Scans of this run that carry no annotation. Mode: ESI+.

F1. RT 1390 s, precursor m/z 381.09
[164.9963, 4];
[235.2635, 12];
[237.2815, 4];
[255.0184, 4];
[264.2589, 5];
[271.1083, 8];
[277.1614, 4];
[307.3210, 4];
[308.8992, 6];
[320.7270, 11];
[321.3239, 7];
[325.0364, 6];
[335.2115, 19];
[335.9653, 8];
[337.1600, 7];
[339.2824, 9];
[345.0960, 19];
[349.1773, 8];
[352.9589, 11];
[362.3370, 26];
[363.0647, 100];
[366.2647, 7]

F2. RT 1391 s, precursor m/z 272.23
[105.0233, 3];
[197.1088, 3];
[203.1655, 2];
[204.1236, 3];
[209.8531, 2];
[212.0554, 4];
[212.8770, 3];
[214.1725, 4];
[216.2643, 3];
[226.1342, 2];
[228.1837, 3];
[230.1926, 5];
[236.2002, 13];
[242.2656, 4];
[244.2446, 2];
[254.1362, 100];
[255.0653, 11]

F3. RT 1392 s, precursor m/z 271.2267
[211.1592, 2];
[215.0511, 2];
[217.0460, 3];
[235.1119, 16];
[243.0700, 2];
[253.0914, 100]

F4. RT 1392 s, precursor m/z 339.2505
[174.9538, 2];
[179.1854, 4];
[184.7965, 3];
[211.1656, 5];
[227.0592, 3];
[233.1509, 3];
[257.2534, 3];
[258.9276, 2];
[262.9321, 3];
[267.2567, 3];
[275.2490, 3];
[279.1414, 8];
[280.8755, 11];
[283.1030, 8];
[293.0985, 11];
[302.8919, 4];
[307.2463, 5];
[311.2633, 3];
[321.0785, 100];
[322.0167, 26];
[324.0490, 8];
[325.0963, 2]

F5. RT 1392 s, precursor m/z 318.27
[204.1379, 2];
[220.1672, 3];
[220.9738, 2];
[223.0806, 3];
[233.1841, 3];
[254.1499, 4];
[259.2137, 3];
[259.8488, 4];
[261.0453, 2];
[263.2987, 2];
[272.0621, 4];
[277.0146, 3];
[282.1117, 7];
[290.1597, 5];
[300.0785, 100];
[301.0054, 9];
[304.0064, 3]

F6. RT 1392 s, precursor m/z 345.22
[175.0588, 6];
[176.1024, 6];
[211.0006, 3];
[217.0938, 3];
[218.1364, 3];
[229.2211, 3];
[285.2533, 3];
[288.1960, 5];
[289.2867, 12];
[290.1703, 2];
[299.1767, 4];
[300.1219, 4];
[303.1273, 2];
[309.1297, 2];
[316.7482, 2];
[317.2630, 3];
[326.1867, 17];
[327.0930, 100];
[328.1886, 6]

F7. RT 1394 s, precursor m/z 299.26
[172.9933, 3];
[183.1065, 3];
[198.9906, 5];
[207.1721, 3];
[211.0243, 4];
[213.1752, 3];
[217.0942, 6];
[225.1810, 4];
[235.1308, 17];
[239.1557, 6];
[239.9208, 4];
[253.0702, 100];
[254.2332, 3];
[255.0963, 5];
[256.1966, 5];
[257.1422, 6];
[263.2162, 8];
[267.0609, 3];
[269.1734, 4];
[271.1248, 11];
[281.1070, 67];
[282.2639, 7]

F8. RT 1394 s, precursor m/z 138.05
[55.9558, 8];
[95.0736, 14];
[95.9993, 100];
[96.9658, 58];
[108.1175, 3];
[108.9083, 7];
[110.0020, 45];
[120.1542, 15];
[121.0782, 66];
[122.9509, 6]

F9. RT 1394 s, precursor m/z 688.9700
[240.9494, 22];
[385.2643, 21];
[473.9068, 34];
[477.2068, 12];
[485.2414, 17];
[516.1526, 13];
[542.5021, 14];
[561.6166, 12];
[562.7635, 16];
[612.4753, 21];
[615.9878, 22];
[620.2267, 31];
[624.3245, 30];
[629.1578, 14];
[634.9609, 40];
[642.4695, 23];
[652.2681, 100];
[653.0148, 53];
[661.0327, 46];
[670.0975, 90];
[671.2298, 93];
[679.9559, 14]

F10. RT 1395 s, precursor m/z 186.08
[59.9872, 6];
[109.0615, 4];
[123.9008, 3];
[126.0613, 36];
[127.0951, 4];
[130.0486, 3];
[138.0775, 7];
[139.9987, 10];
[141.9785, 9];
[143.9941, 31];
[156.0582, 2];
[168.0481, 100];
[169.0705, 5];
[171.1561, 2]

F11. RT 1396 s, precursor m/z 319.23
[163.2080, 6];
[196.2149, 4];
[229.1183, 4];
[231.0236, 4];
[241.1127, 5];
[245.1682, 6];
[247.2434, 4];
[249.0293, 3];
[255.2567, 4];
[257.2242, 5];
[259.1300, 5];
[261.0244, 4];
[263.0970, 4];
[273.0896, 23];
[274.0840, 3];
[275.2156, 7];
[276.9456, 5];
[283.0420, 13];
[291.2055, 5];
[298.7293, 4];
[301.1188, 100];
[302.0674, 7]

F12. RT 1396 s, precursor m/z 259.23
[137.0377, 4];
[147.1202, 4];
[157.1817, 4];
[160.0948, 5];
[185.0659, 6];
[189.0476, 6];
[190.9019, 5];
[199.2493, 6];
[200.0721, 8];
[203.0824, 9];
[203.9621, 6];
[212.9997, 14];
[214.2685, 6];
[216.2030, 7];
[217.0831, 16];
[218.0045, 5];
[223.0780, 5];
[227.1478, 6];
[229.1019, 5];
[231.1225, 8];
[241.0682, 100];
[242.2239, 15]

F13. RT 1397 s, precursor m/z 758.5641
[256.1964, 68];
[263.9243, 60];
[399.8440, 51];
[454.2050, 33];
[469.0637, 100];
[540.9169, 32];
[545.2571, 30];
[569.0328, 78];
[622.6379, 57];
[644.2217, 57];
[659.0602, 45];
[660.0375, 48];
[669.9166, 50];
[686.2845, 47];
[687.4296, 49];
[714.3304, 36];
[721.8070, 79];
[722.4776, 52];
[728.1979, 43];
[740.2388, 40];
[740.9003, 88];
[741.5574, 49]

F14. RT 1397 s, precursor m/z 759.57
[333.2050, 19];
[356.9636, 5];
[391.2410, 9];
[443.2846, 13];
[477.3686, 5];
[500.1788, 21];
[503.4915, 9];
[507.3298, 10];
[602.8844, 20];
[616.9205, 8];
[626.0356, 5];
[644.9812, 13];
[655.1127, 7];
[662.4294, 12];
[701.5777, 9];
[710.0640, 31];
[713.8863, 26];
[721.4817, 15];
[729.2496, 20];
[740.2950, 26];
[741.2078, 100];
[741.7770, 25]

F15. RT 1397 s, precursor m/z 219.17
[92.0775, 5];
[94.9938, 5];
[106.9041, 12];
[120.9949, 28];
[132.9135, 5];
[135.0748, 58];
[145.0049, 15];
[147.0700, 21];
[159.1538, 21];
[160.0952, 8];
[161.1538, 44];
[163.1088, 46];
[173.1380, 23];
[175.1825, 9];
[175.9751, 9];
[176.9489, 36];
[191.1294, 34];
[192.1238, 8];
[201.0475, 100];
[202.1474, 18];
[203.0851, 100];
[204.0699, 8]

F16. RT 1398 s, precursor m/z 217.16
[81.1126, 4];
[108.9447, 5];
[125.1599, 6];
[132.9926, 17];
[135.0359, 5];
[145.1157, 13];
[147.0329, 11];
[157.1189, 11];
[158.0425, 8];
[159.1649, 8];
[160.0252, 4];
[161.1567, 66];
[171.0573, 10];
[173.1337, 22];
[174.0971, 10];
[175.0087, 80];
[176.0732, 9];
[189.0354, 100];
[190.1627, 7];
[199.1667, 70];
[202.0396, 13];
[203.0416, 4]

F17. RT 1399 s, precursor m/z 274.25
[157.1931, 6];
[160.9298, 4];
[189.1326, 7];
[201.1167, 5];
[204.0557, 13];
[210.2031, 5];
[214.0670, 8];
[215.0525, 23];
[228.2841, 15];
[229.2724, 5];
[230.0491, 7];
[232.0739, 11];
[236.9960, 8];
[238.2351, 4];
[240.0662, 6];
[241.1507, 4];
[246.2394, 18];
[247.2672, 4];
[256.1075, 100];
[257.1853, 17];
[259.2769, 8];
[260.0605, 4]

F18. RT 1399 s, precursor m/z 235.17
[123.0555, 4];
[149.1287, 2];
[163.1154, 4];
[175.0174, 4];
[179.0185, 100];
[188.9856, 5];
[193.0789, 7];
[207.2097, 5];
[217.0065, 26];
[218.0190, 2]

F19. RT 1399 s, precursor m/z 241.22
[80.8762, 3];
[82.9648, 4];
[124.9047, 3];
[129.0863, 3];
[135.0920, 4];
[143.1370, 4];
[149.0715, 8];
[157.0209, 5];
[177.1737, 9];
[185.0475, 7];
[191.2078, 37];
[195.0887, 18];
[196.1453, 6];
[197.1440, 5];
[199.0741, 8];
[200.1682, 3];
[205.2108, 14];
[209.1507, 100];
[211.1434, 5];
[213.0739, 12];
[223.0470, 55];
[224.0886, 8]

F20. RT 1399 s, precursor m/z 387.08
[147.1561, 21];
[149.0709, 6];
[162.9951, 6];
[177.0937, 6];
[201.1007, 9];
[241.1663, 15];
[259.2215, 72];
[260.0728, 10];
[270.2122, 6];
[285.2264, 9];
[313.1883, 7];
[326.2976, 6];
[341.2868, 21];
[342.2671, 27];
[343.1927, 6];
[344.2780, 6];
[344.9401, 7];
[351.1858, 24];
[359.1641, 10];
[368.2832, 29];
[369.0713, 100];
[372.2461, 8]

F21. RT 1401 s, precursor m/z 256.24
[128.1701, 4];
[140.0608, 4];
[157.1848, 4];
[158.1760, 6];
[171.0238, 10];
[172.1358, 7];
[173.1071, 3];
[177.0489, 3];
[186.0638, 6];
[197.0391, 5];
[200.0716, 84];
[201.9609, 5];
[211.0458, 6];
[212.1819, 3];
[213.1304, 5];
[216.2133, 3];
[220.1732, 24];
[228.1333, 15];
[238.1157, 100];
[239.0678, 11];
[240.1637, 3];
[256.2410, 28]

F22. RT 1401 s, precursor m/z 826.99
[298.2231, 60];
[463.2215, 39];
[490.4485, 30];
[514.3226, 75];
[517.1782, 28];
[522.7490, 25];
[580.5681, 31];
[587.0598, 37];
[614.3551, 39];
[646.2424, 37];
[649.5966, 41];
[699.4518, 31];
[715.7867, 31];
[716.3301, 45];
[747.4564, 25];
[752.8691, 24];
[756.2895, 24];
[766.2557, 36];
[782.2912, 29];
[790.8528, 60];
[808.3376, 93];
[809.0460, 100]

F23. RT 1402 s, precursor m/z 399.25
[199.1111, 28];
[225.2075, 3];
[299.1210, 100];
[319.3976, 3];
[343.0377, 2];
[353.0754, 4];
[354.3108, 2];
[363.2816, 12];
[364.0948, 2];
[381.1006, 34];
[382.1402, 4]

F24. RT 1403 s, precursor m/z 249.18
[136.9927, 4];
[193.0078, 100];
[203.1852, 2];
[231.0187, 14];
[232.1033, 2]

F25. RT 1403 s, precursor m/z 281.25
[165.0040, 3];
[177.1481, 3];
[179.0700, 7];
[183.0369, 6];
[195.0391, 3];
[197.0533, 5];
[211.1491, 9];
[217.0156, 5];
[219.2550, 4];
[221.1577, 5];
[222.2078, 4];
[223.1846, 4];
[225.0982, 7];
[235.2591, 5];
[237.1697, 6];
[239.1277, 7];
[245.1862, 24];
[246.0107, 3];
[249.1390, 8];
[253.2176, 7];
[263.0864, 100];
[264.1698, 7]

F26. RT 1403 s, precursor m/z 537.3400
[170.8019, 12];
[182.9655, 23];
[199.1401, 14];
[217.2157, 11];
[267.2216, 15];
[303.1870, 21];
[357.2453, 10];
[371.4596, 17];
[383.0918, 24];
[409.0511, 27];
[418.1429, 17];
[425.1671, 26];
[433.1658, 24];
[435.4757, 29];
[477.0155, 12];
[479.2717, 23];
[480.3748, 10];
[491.8835, 13];
[494.1040, 11];
[501.1947, 40];
[509.3271, 25];
[519.2301, 100]

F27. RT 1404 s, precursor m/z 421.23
[146.8324, 20];
[202.9531, 9];
[220.9686, 9];
[321.1247, 100];
[375.0129, 2];
[377.2892, 7];
[393.3416, 2];
[402.2617, 2];
[403.1630, 16];
[404.1020, 2]

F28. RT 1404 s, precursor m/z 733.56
[263.2504, 6];
[347.0346, 4];
[369.3603, 4];
[407.2489, 8];
[419.2063, 3];
[420.4003, 13];
[481.1663, 6];
[487.4123, 4];
[510.7976, 3];
[576.6451, 9];
[586.9838, 7];
[604.9596, 2];
[617.4037, 7];
[637.2154, 4];
[654.0864, 6];
[672.6691, 7];
[676.5537, 10];
[690.1132, 3];
[697.1345, 17];
[715.4265, 100]

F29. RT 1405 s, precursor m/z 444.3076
[225.1780, 3];
[278.9855, 2];
[312.1764, 2];
[346.1759, 2];
[355.0462, 2];
[359.3899, 4];
[381.1985, 4];
[385.1821, 3];
[388.4012, 2];
[398.2478, 2];
[399.0551, 100];
[400.1272, 2];
[401.2880, 4];
[408.2824, 2];
[412.3314, 2];
[413.1069, 2];
[425.3016, 3];
[426.1611, 17];
[427.0314, 53]

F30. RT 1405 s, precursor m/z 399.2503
[199.1240, 15];
[200.0752, 12];
[272.1977, 4];
[299.1180, 46];
[300.1875, 100];
[312.3433, 2];
[327.2702, 2];
[328.1805, 2];
[340.2778, 2];
[353.9757, 3];
[355.1918, 3];
[356.3184, 3];
[364.1378, 3];
[382.1141, 17];
[383.0049, 17]

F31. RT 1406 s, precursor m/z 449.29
[199.0601, 21];
[200.0420, 5];
[215.0005, 14];
[239.1057, 6];
[243.1632, 5];
[266.8356, 4];
[323.1159, 4];
[337.1527, 100];
[338.1670, 16];
[348.3157, 4];
[359.1726, 4];
[377.1300, 7];
[393.3748, 5];
[395.1570, 9];
[403.2146, 11];
[404.3115, 6];
[405.2698, 6];
[412.2573, 4];
[413.1027, 19];
[430.2920, 20];
[431.1702, 44];
[432.1772, 4]

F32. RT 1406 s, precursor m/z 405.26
[155.0703, 4];
[171.1282, 5];
[255.9085, 2];
[266.7426, 4];
[289.0501, 3];
[293.0333, 100];
[294.1252, 5];
[305.0824, 22];
[317.1349, 3];
[323.1285, 3];
[341.3475, 6];
[345.3839, 3];
[351.0681, 5];
[359.1146, 4];
[360.2156, 4];
[361.3587, 3];
[362.0513, 3];
[369.0387, 9];
[370.1714, 4];
[387.0503, 50];
[387.8506, 3];
[390.0095, 3]

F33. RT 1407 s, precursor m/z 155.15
[72.9950, 100];
[84.9592, 4];
[95.0322, 4];
[108.9529, 5];
[110.9728, 4];
[111.9581, 5];
[112.9443, 11];
[113.9177, 11];
[127.1555, 6];
[132.0485, 3];
[136.9651, 29];
[146.1385, 4]

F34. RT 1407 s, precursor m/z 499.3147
[319.1136, 5];
[331.0114, 5];
[335.2944, 8];
[341.3080, 7];
[353.2892, 10];
[365.2253, 9];
[384.1873, 6];
[399.2620, 73];
[407.1849, 8];
[431.0043, 6];
[438.9557, 14];
[440.1635, 15];
[443.0644, 8];
[449.1130, 10];
[455.2015, 14];
[461.3865, 7];
[463.3478, 27];
[469.1811, 8];
[472.3918, 12];
[481.0109, 100];
[482.0025, 23];
[499.3117, 7]

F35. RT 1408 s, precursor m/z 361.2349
[232.2245, 5];
[233.1187, 16];
[234.1927, 5];
[245.2001, 4];
[248.2029, 4];
[249.1136, 50];
[249.9926, 9];
[275.2896, 5];
[285.2318, 5];
[287.2526, 4];
[301.0299, 5];
[302.2314, 4];
[315.2132, 17];
[317.9942, 9];
[319.0585, 8];
[325.1668, 9];
[329.1150, 5];
[333.0155, 16];
[334.2509, 7];
[342.2625, 6];
[343.0880, 100];
[344.1914, 12]

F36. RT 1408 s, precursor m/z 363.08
[162.0470, 4];
[217.0719, 10];
[227.0690, 4];
[235.1278, 16];
[236.1130, 5];
[258.1734, 3];
[282.1588, 3];
[299.0912, 3];
[300.2393, 5];
[303.2922, 3];
[305.0615, 6];
[316.0548, 6];
[317.0319, 14];
[318.0907, 9];
[319.1125, 4];
[319.9123, 4];
[327.1282, 9];
[334.1710, 3];
[335.4055, 3];
[344.1432, 15];
[344.9661, 100];
[346.2113, 4]

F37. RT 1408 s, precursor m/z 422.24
[146.9208, 26];
[202.9806, 7];
[221.0490, 14];
[303.9659, 3];
[321.1469, 100];
[322.0547, 35];
[323.0761, 3];
[347.1625, 3];
[376.2606, 5];
[377.3015, 3];
[378.2210, 3];
[380.2226, 2];
[404.0621, 11];
[405.1980, 11]

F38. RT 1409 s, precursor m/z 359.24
[108.9713, 5];
[135.1703, 5];
[146.9536, 7];
[191.0585, 5];
[193.0413, 4];
[232.1905, 25];
[251.1085, 6];
[275.1791, 4];
[281.1161, 5];
[283.1512, 6];
[295.0811, 7];
[296.2675, 5];
[298.7632, 4];
[303.3600, 8];
[315.3094, 11];
[316.0471, 4];
[323.1879, 10];
[327.0887, 5];
[331.2729, 6];
[340.3488, 6];
[341.2153, 100];
[342.1727, 11]

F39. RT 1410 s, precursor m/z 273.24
[187.1257, 4];
[196.2076, 4];
[199.0404, 7];
[201.2178, 4];
[202.1641, 4];
[209.0927, 4];
[213.0877, 12];
[214.2382, 12];
[215.0015, 8];
[217.1053, 5];
[227.1671, 14];
[228.1138, 8];
[229.1546, 9];
[230.2523, 4];
[231.2349, 11];
[237.1499, 10];
[241.1269, 6];
[245.0251, 8];
[253.0219, 6];
[255.0688, 100];
[256.2386, 17];
[259.3166, 6]

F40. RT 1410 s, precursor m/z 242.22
[136.1233, 3];
[144.1325, 2];
[150.1526, 2];
[186.0508, 3];
[191.1843, 4];
[192.1344, 32];
[196.1355, 3];
[200.0657, 3];
[209.1170, 7];
[210.1234, 100];
[224.1221, 9];
[224.9790, 2]

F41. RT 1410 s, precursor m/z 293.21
[119.1102, 3];
[148.9694, 10];
[190.8961, 3];
[193.2111, 3];
[195.9869, 3];
[204.9671, 6];
[219.1810, 17];
[220.1853, 23];
[221.1815, 3];
[229.1328, 3];
[231.0249, 3];
[233.1760, 19];
[234.2661, 3];
[247.1905, 27];
[249.1288, 7];
[251.2144, 5];
[251.9904, 6];
[257.2596, 9];
[260.9604, 5];
[264.3098, 3];
[265.0040, 10];
[275.0567, 100]

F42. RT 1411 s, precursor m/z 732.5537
[363.0834, 35];
[369.4460, 20];
[423.3179, 24];
[476.2104, 47];
[499.0070, 45];
[533.3408, 36];
[564.4073, 27];
[579.3303, 26];
[586.2432, 26];
[605.4139, 46];
[618.5359, 22];
[645.1628, 47];
[669.2880, 76];
[678.9866, 28];
[686.4075, 37];
[694.7430, 32];
[696.2233, 58];
[699.7276, 80];
[703.6523, 66];
[705.2561, 23];
[714.1223, 100];
[715.2002, 33]

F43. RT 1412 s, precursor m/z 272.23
[212.0541, 2];
[213.1931, 2];
[226.0258, 3];
[236.1957, 37];
[243.9358, 3];
[254.0589, 100];
[255.0305, 8]

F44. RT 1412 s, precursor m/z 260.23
[102.0435, 5];
[121.0031, 17];
[153.9694, 6];
[160.1050, 7];
[162.1172, 9];
[189.0336, 8];
[190.1095, 7];
[200.0277, 20];
[201.1468, 8];
[204.1693, 26];
[214.0893, 24];
[215.0601, 12];
[215.9659, 7];
[217.1094, 7];
[218.0701, 28];
[228.1479, 14];
[231.2510, 14];
[231.9895, 13];
[233.2487, 13];
[242.0979, 100];
[243.1469, 22];
[245.2275, 6]

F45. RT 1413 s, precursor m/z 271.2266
[157.1106, 2];
[169.0593, 3];
[179.0643, 2];
[197.1098, 2];
[217.0588, 12];
[235.1413, 54];
[253.0474, 100]

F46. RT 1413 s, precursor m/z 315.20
[142.8951, 4];
[179.0830, 3];
[187.0998, 5];
[204.9604, 4];
[211.2044, 7];
[231.2253, 5];
[235.1219, 5];
[240.9949, 17];
[243.1858, 5];
[245.2222, 3];
[255.2533, 6];
[256.2028, 4];
[259.0912, 4];
[269.1781, 26];
[270.1877, 8];
[279.1357, 10];
[283.0002, 4];
[287.2188, 4];
[294.0719, 3];
[297.0790, 100];
[298.1905, 3];
[300.0111, 6]

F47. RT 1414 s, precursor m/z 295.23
[139.1771, 5];
[165.1717, 3];
[167.2182, 4];
[179.0989, 3];
[206.1511, 3];
[213.0890, 3];
[234.9911, 6];
[236.1815, 6];
[237.0341, 4];
[237.9599, 3];
[239.2394, 5];
[241.0112, 5];
[249.0912, 11];
[251.0726, 4];
[251.8121, 3];
[259.0573, 8];
[263.0392, 5];
[265.0236, 5];
[267.0744, 5];
[277.1714, 100];
[278.2292, 14];
[280.0765, 4]

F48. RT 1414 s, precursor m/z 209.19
[80.9479, 5];
[95.0656, 10];
[96.9916, 4];
[104.9578, 3];
[109.0001, 5];
[125.0137, 6];
[130.9795, 8];
[134.9883, 22];
[137.0745, 9];
[139.0267, 5];
[140.0360, 3];
[149.0379, 13];
[151.0202, 8];
[153.1194, 16];
[162.9691, 11];
[165.0730, 5];
[166.0727, 3];
[166.8812, 11];
[180.9757, 18];
[182.0701, 4];
[191.0620, 100];
[192.1814, 4]

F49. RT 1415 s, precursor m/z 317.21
[189.1050, 7];
[196.1265, 5];
[196.9262, 4];
[200.1730, 5];
[201.1036, 5];
[210.9690, 6];
[219.1688, 6];
[229.2760, 5];
[235.1051, 4];
[239.2659, 3];
[243.1500, 3];
[253.2966, 9];
[256.1773, 3];
[257.0180, 16];
[261.1053, 8];
[271.1526, 28];
[275.1949, 20];
[281.1212, 15];
[287.3460, 3];
[289.2911, 10];
[299.1390, 100];
[300.0843, 7]

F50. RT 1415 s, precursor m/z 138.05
[55.9603, 2];
[68.9342, 7];
[95.0553, 8];
[95.9529, 100];
[96.9140, 32];
[109.9928, 40];
[116.9535, 13];
[119.9422, 11];
[120.8666, 24]

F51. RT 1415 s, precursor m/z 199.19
[80.9062, 5];
[95.1188, 5];
[97.0502, 14];
[97.9301, 6];
[107.0999, 8];
[107.9100, 5];
[118.9737, 5];
[120.8917, 18];
[126.1248, 6];
[135.0884, 13];
[139.1312, 10];
[140.1056, 13];
[143.1357, 7];
[152.9775, 10];
[155.0455, 7];
[156.0524, 12];
[157.1073, 26];
[158.0120, 7];
[171.1422, 13];
[181.0930, 100];
[182.0334, 15];
[184.2139, 5]

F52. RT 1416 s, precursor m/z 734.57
[300.2594, 54];
[398.3728, 32];
[429.3379, 48];
[457.3331, 28];
[460.2196, 24];
[479.3503, 47];
[596.4151, 38];
[609.5844, 41];
[616.3337, 76];
[632.4515, 26];
[654.2511, 89];
[673.3635, 35];
[687.8807, 24];
[690.3394, 38];
[691.4534, 27];
[696.0267, 39];
[699.2916, 33];
[702.6970, 78];
[703.2003, 50];
[715.9372, 100];
[716.4576, 21];
[725.4848, 54]

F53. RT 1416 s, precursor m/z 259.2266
[159.0996, 4];
[176.0470, 3];
[179.1060, 2];
[184.9565, 3];
[187.1060, 2];
[191.0668, 2];
[198.9952, 4];
[200.1383, 5];
[201.1828, 3];
[203.0685, 4];
[209.2072, 5];
[213.0943, 6];
[214.2102, 4];
[215.1692, 5];
[216.9864, 8];
[222.8622, 2];
[227.0936, 100];
[230.0855, 3];
[241.1255, 68];
[242.1395, 5];
[243.0230, 3]

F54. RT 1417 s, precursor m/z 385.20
[145.0602, 4];
[259.1719, 3];
[263.1024, 3];
[313.0972, 100];
[314.1469, 2];
[325.1309, 3];
[341.1953, 5];
[342.1575, 3];
[349.2206, 11];
[353.2813, 3];
[366.9737, 22];
[368.2664, 4]

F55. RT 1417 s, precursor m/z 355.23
[239.1845, 17];
[253.1029, 19];
[271.1181, 47];
[277.1885, 4];
[281.1221, 62];
[293.0533, 4];
[295.0712, 17];
[296.1967, 5];
[296.9784, 6];
[299.1263, 100];
[301.2562, 7];
[309.1267, 7];
[311.2172, 10];
[313.2602, 33];
[314.2524, 10];
[317.2403, 4];
[319.2931, 12];
[327.1062, 4];
[330.9859, 7];
[336.7769, 15];
[337.2908, 76];
[338.1983, 17]

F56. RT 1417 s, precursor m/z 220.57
[121.0435, 7];
[124.0496, 12];
[145.0437, 9];
[149.1262, 10];
[149.9523, 14];
[161.1156, 25];
[164.1119, 9];
[164.7966, 13];
[174.1542, 10];
[175.1065, 17];
[176.1814, 8];
[176.9772, 15];
[178.0344, 31];
[179.0563, 33];
[188.1247, 8];
[192.0002, 23];
[193.0578, 43];
[199.9138, 12];
[202.0397, 100];
[203.0663, 92];
[204.1524, 38];
[205.1745, 9]

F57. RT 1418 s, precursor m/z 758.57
[315.2009, 26];
[360.9524, 14];
[375.3560, 68];
[396.1253, 25];
[538.4890, 35];
[608.2784, 27];
[618.0930, 43];
[620.0898, 79];
[631.5391, 42];
[633.8678, 18];
[638.4178, 89];
[670.5349, 19];
[694.7686, 69];
[699.3903, 51];
[700.2437, 73];
[713.0188, 72];
[713.8638, 46];
[714.3666, 20];
[715.1667, 10];
[722.2780, 38];
[740.3440, 64];
[741.0795, 100]

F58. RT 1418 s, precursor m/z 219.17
[109.0074, 11];
[119.0280, 5];
[121.0251, 14];
[122.8400, 7];
[135.0229, 29];
[145.1626, 15];
[146.8914, 12];
[149.0843, 25];
[159.0866, 34];
[161.0709, 20];
[163.0304, 28];
[173.1761, 21];
[174.1618, 9];
[174.9877, 19];
[176.1660, 19];
[177.1353, 28];
[187.0535, 8];
[191.0175, 24];
[201.1858, 76];
[202.0962, 10];
[203.1430, 100];
[204.0721, 8]

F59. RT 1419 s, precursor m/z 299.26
[197.0549, 4];
[199.2467, 3];
[201.0130, 3];
[211.1025, 3];
[213.1319, 4];
[214.1360, 3];
[225.1536, 6];
[225.9754, 3];
[235.1528, 3];
[239.1972, 9];
[241.1913, 3];
[243.2387, 3];
[253.0749, 9];
[253.9733, 3];
[255.1391, 5];
[257.0310, 3];
[258.2220, 4];
[263.2844, 9];
[267.0473, 11];
[271.2329, 4];
[281.1148, 100];
[281.9874, 5]

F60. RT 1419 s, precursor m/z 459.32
[215.0273, 6];
[259.1434, 7];
[311.1680, 12];
[313.3802, 17];
[331.3455, 8];
[355.1046, 7];
[368.8083, 5];
[385.3387, 9];
[393.0866, 6];
[400.2252, 7];
[401.2213, 8];
[413.0368, 16];
[414.4166, 9];
[415.1643, 8];
[423.4291, 14];
[424.2607, 5];
[426.4620, 6];
[427.1256, 9];
[440.3439, 16];
[441.2009, 100];
[442.3582, 16];
[444.8280, 6]

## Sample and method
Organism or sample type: Spheciospongia vesparium
MS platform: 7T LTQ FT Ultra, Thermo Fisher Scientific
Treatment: exhalent seawater
Material: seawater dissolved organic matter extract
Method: reverse phase LC, positive ESI, FT-ICR
Setting: near-shore hard bottom reef
Study: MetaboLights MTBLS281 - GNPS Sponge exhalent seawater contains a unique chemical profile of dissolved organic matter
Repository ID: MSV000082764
